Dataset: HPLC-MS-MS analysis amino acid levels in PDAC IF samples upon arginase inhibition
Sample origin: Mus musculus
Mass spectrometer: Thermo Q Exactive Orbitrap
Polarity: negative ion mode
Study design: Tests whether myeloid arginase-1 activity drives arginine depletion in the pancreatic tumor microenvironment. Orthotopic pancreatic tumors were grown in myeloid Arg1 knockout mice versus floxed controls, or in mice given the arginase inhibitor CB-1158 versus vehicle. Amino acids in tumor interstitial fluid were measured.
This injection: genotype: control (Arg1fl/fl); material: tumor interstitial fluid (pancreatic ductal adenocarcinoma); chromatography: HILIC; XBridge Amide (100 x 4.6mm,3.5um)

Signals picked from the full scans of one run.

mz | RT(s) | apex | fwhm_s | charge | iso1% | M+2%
219.015 | 458 | 5.9e4 | 14 | - | - | -
402.007 | 458 | 4.9e4 | 11 | - | - | -
210.990 | 458 | 4.1e4 | 11 | - | - | -
281.051 | 459 | 4.9e5 | 11 | 1 | 7 | -
263.041 | 459 | 3.8e5 | 13 | 1 | 11 | -
280.067 | 459 | 1.1e5 | 14 | - | - | -
205.092 | 459 | 9.6e4 | 8 | - | - | -
192.959 | 459 | 9.5e4 | 17 | - | - | -
187.010 | 459 | 6.2e4 | 13 | - | - | -
262.989 | 459 | 5.6e4 | 6 | - | - | -
266.088 | 459 | 5.4e4 | 8 | - | - | -
231.036 | 459 | 5.2e4 | 11 | - | - | -
209.004 | 459 | 4.5e4 | 21 | - | - | -
166.023 | 459 | 3.0e4 | 11 | - | - | -
310.114 | 461 | 4.1e5 | 8 | 1 | 14 | -
312.130 | 461 | 1.8e5 | 10 | - | - | -
222.045 | 461 | 1.1e5 | 11 | - | - | -
110.025 | 461 | 9.5e4 | 71 | - | - | -
216.031 | 461 | 5.8e4 | 10 | - | - | -
250.982 | 461 | 5.2e4 | 13 | - | - | -
282.084 | 462 | 5.5e5 | 11 | 1 | 8 | -
375.148 | 462 | 3.4e5 | 7 | - | - | -
241.093 | 462 | 2.5e5 | 8 | - | - | -
209.989 | 462 | 1.9e5 | 18 | - | - | -
222.098 | 462 | 1.9e5 | 11 | - | - | -
220.083 | 462 | 1.8e5 | 10 | - | - | -
89.418 | 462 | 1.6e5 | 11 | - | - | -
137.024 | 462 | 1.1e5 | 27 | - | - | -
311.062 | 462 | 1.1e5 | 10 | - | - | -
100.040 | 462 | 9.9e4 | 11 | - | - | -
217.083 | 462 | 9.6e4 | 10 | - | - | -
318.061 | 462 | 9.1e4 | 7 | - | - | -
135.971 | 462 | 8.9e4 | 21 | - | - | -
293.051 | 462 | 8.8e4 | 8 | - | - | -
238.019 | 462 | 8.2e4 | 8 | - | - | -
342.141 | 462 | 7.9e4 | 6 | - | - | -
134.943 | 462 | 7.3e4 | 21 | - | - | -
130.059 | 462 | 7.2e4 | 16 | - | - | -
292.093 | 462 | 7.0e4 | 7 | - | - | -
255.109 | 462 | 5.7e4 | 6 | - | - | -
232.005 | 462 | 5.5e4 | 6 | - | - | -
412.110 | 462 | 5.3e4 | 7 | - | - | -
203.023 | 462 | 4.6e4 | 24 | - | - | -
153.054 | 463 | 6.6e5 | 10 | - | - | -
243.062 | 463 | 5.9e5 | 10 | 1 | 7 | -
89.001 | 463 | 5.2e5 | 18 | - | - | -
283.078 | 463 | 3.1e5 | 10 | - | - | -
201.054 | 463 | 2.9e5 | 8 | - | - | -
190.036 | 463 | 2.7e5 | 23 | - | - | -
296.099 | 463 | 2.6e5 | 7 | - | - | -
236.060 | 463 | 2.6e5 | 10 | - | - | -
165.077 | 463 | 2.4e5 | 10 | - | - | -
340.125 | 463 | 2.2e5 | 8 | 1 | 13 | -
132.946 | 463 | 1.9e5 | 27 | - | - | -
328.074 | 463 | 1.8e5 | 7 | - | - | -
230.047 | 463 | 1.7e5 | 10 | - | - | -
369.134 | 463 | 1.6e5 | 6 | - | - | -
346.085 | 463 | 1.5e5 | 7 | - | - | -
112.988 | 463 | 1.5e5 | 11 | - | - | -
246.020 | 463 | 1.3e5 | 11 | - | - | -
185.022 | 463 | 1.2e5 | 11 | - | - | -
298.114 | 463 | 1.0e5 | 10 | - | - | -
236.005 | 463 | 9.9e4 | 16 | - | - | -
147.066 | 463 | 9.8e4 | 10 | - | - | -
203.051 | 463 | 9.7e4 | 8 | - | - | -
285.094 | 463 | 9.6e4 | 8 | - | - | -
377.164 | 463 | 9.0e4 | 7 | - | - | -
227.990 | 463 | 8.8e4 | 11 | - | - | -
212.016 | 463 | 7.8e4 | 11 | - | - | -
183.007 | 463 | 6.2e4 | 27 | - | - | -
206.002 | 463 | 6.0e4 | 7 | - | - | -
100.004 | 463 | 5.8e4 | 13 | - | - | -
197.067 | 463 | 5.8e4 | 13 | - | - | -
77.013 | 463 | 4.9e4 | 11 | - | - | -
102.027 | 463 | 4.4e4 | 14 | - | - | -
304.236 | 463 | 3.2e4 | 10 | - | - | -
252.034 | 465 | 3.2e5 | 10 | - | - | -
267.036 | 465 | 2.1e5 | 7 | - | - | -
125.900 | 465 | 1.9e5 | 14 | - | - | -
118.969 | 465 | 1.7e5 | 24 | - | - | -
155.057 | 465 | 1.7e5 | 10 | - | - | -
367.136 | 465 | 1.6e5 | 9 | - | - | -
249.025 | 465 | 1.5e5 | 7 | - | - | -
306.126 | 465 | 1.3e5 | 7 | - | - | -
227.077 | 465 | 1.3e5 | 6 | - | - | -
162.077 | 465 | 1.2e5 | 13 | - | - | -
312.047 | 465 | 9.7e4 | 8 | - | - | -
300.112 | 465 | 7.1e4 | 8 | - | - | -
250.046 | 465 | 7.0e4 | 8 | - | - | -
369.152 | 465 | 5.9e4 | 6 | - | - | -
156.997 | 465 | 5.6e4 | 10 | - | - | -
121.039 | 465 | 5.5e4 | 20 | - | - | -
123.061 | 465 | 5.5e4 | 21 | - | - | -
132.967 | 465 | 5.1e4 | 7 | - | - | -
223.997 | 465 | 5.0e4 | 17 | - | - | -
234.976 | 465 | 3.9e4 | 24 | - | - | -
75.027 | 465 | 3.7e4 | 11 | - | - | -
282.045 | 465 | 3.6e4 | 6 | - | - | -
254.968 | 465 | 3.2e4 | 10 | - | - | -
218.031 | 465 | 2.5e4 | 7 | - | - | -
